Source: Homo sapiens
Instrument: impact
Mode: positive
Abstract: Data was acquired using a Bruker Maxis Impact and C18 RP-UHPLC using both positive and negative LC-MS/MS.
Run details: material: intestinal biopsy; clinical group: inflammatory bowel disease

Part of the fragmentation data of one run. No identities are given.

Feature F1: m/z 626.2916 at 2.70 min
#m/e	Relative (%)
393.971	2
415.971	2
476.994	3
478.992	3
540.005	3
541.008	13
542.005	2
559.017	4
622.023	6
623.031	100
624.034	31

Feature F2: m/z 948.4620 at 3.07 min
#m/e	Relative (%)
129.101	6
133.063	7
143.079	6
169.098	8
187.066	6
227.066	33
228.066	10
245.077	19
258.108	9
288.117	23
301.148	21
302.150	8
316.111	100
317.120	17
318.115	7
359.156	7
387.149	86
388.156	20
486.221	8
487.222	6
700.337	6
814.372	6
948.457	10

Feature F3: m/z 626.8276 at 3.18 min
#m/e	Relative (%)
70.066	3
86.097	3
120.078	5
129.101	7
136.075	11
173.127	5
192.102	3
216.096	3
237.120	29
238.126	5
265.115	8
291.936	2
334.137	5
393.223	2
395.976	3
456.992	3
476.994	3
477.993	5
479.991	6
541.011	10
542.006	8
559.017	4
560.030	5
561.592	2
622.031	5
623.028	39
624.032	100
625.036	9

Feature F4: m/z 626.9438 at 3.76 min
#m/e	Relative (%)
120.079	2
129.102	6
136.075	4
213.088	2
394.974	2
477.993	3
478.992	3
541.010	4
542.009	10
559.013	2
560.017	6
622.017	3
623.031	22
624.032	100
625.035	12

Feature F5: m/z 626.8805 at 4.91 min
#m/e	Relative (%)
89.060	17
102.067	11
124.080	15
133.084	29
137.063	12
144.076	36
146.093	14
166.089	23
168.107	8
175.087	7
177.110	19
188.102	18
210.117	12
221.136	10
232.127	7
233.071	7
240.110	6
251.081	6
254.139	10
262.125	6
277.095	7
525.287	7
541.005	6
542.012	6
613.338	7
623.033	34
624.033	100
625.039	13

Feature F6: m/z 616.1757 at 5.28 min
#m/e	Relative (%)
267.944	2
331.952	2
351.957	2
393.964	4
411.971	2
413.980	2
415.970	3
455.985	6
475.993	4
477.987	7
540.008	9
555.166	3
557.162	26
558.014	5
558.168	12
559.165	4
614.177	6
616.177	100

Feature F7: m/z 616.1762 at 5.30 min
#m/e	Relative (%)
289.936	2
331.951	3
351.959	2
393.963	5
395.962	2
413.971	2
415.973	2
455.979	3
457.986	2
475.996	5
477.990	6
540.013	13
555.164	2
557.162	30
558.005	6
558.162	15
559.175	2
614.179	8
616.175	100

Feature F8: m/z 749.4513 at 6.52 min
#m/e	Relative (%)
89.059	7
133.083	12
144.077	6
177.111	6
247.202	6
407.201	5
451.227	7
746.433	6
746.972	6
749.445	100

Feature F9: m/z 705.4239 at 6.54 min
#m/e	Relative (%)
133.086	8
144.080	4
247.201	8
291.233	5
622.031	3
644.014	11
702.406	8
705.420	100

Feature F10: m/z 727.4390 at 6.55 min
#m/e	Relative (%)
133.081	8
247.204	5
727.436	100

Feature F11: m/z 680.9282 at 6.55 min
#m/e	Relative (%)
89.059	100
133.084	57
144.073	49
291.229	56
495.247	50

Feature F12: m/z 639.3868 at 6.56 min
#m/e	Relative (%)
89.059	4
144.075	4
177.112	7
247.203	4
451.226	4
495.254	4
636.372	6
636.881	8
639.381	100

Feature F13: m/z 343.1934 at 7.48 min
#m/e	Relative (%)
104.999	2
110.974	3
128.986	2
137.026	3
151.010	2
159.049	2
165.026	2
183.031	3
189.043	4
201.042	2
205.054	2
211.061	3
223.061	2
229.073	3
245.092	2
263.093	4
343.194	100

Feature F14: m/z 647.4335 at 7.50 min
#m/e	Relative (%)
343.192	100
344.197	26
345.196	4
347.190	5
361.202	41
362.209	6

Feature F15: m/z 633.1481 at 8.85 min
#m/e	Relative (%)
223.063	6
225.055	5
287.005	5
355.067	7
356.072	8
357.066	13
633.149	100

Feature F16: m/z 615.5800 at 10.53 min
#m/e	Relative (%)
615.580	100

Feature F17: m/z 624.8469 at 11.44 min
#m/e	Relative (%)
158.964	7
216.922	5
226.949	6
393.968	2
415.972	3
455.990	4
475.991	3
477.989	4
540.006	12
558.018	4
622.027	100
623.030	16

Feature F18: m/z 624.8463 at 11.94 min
#m/e	Relative (%)
90.977	4
158.964	3
216.923	5
226.951	6
415.971	3
475.990	3
477.990	4
540.004	11
558.018	3
622.027	100
623.030	15
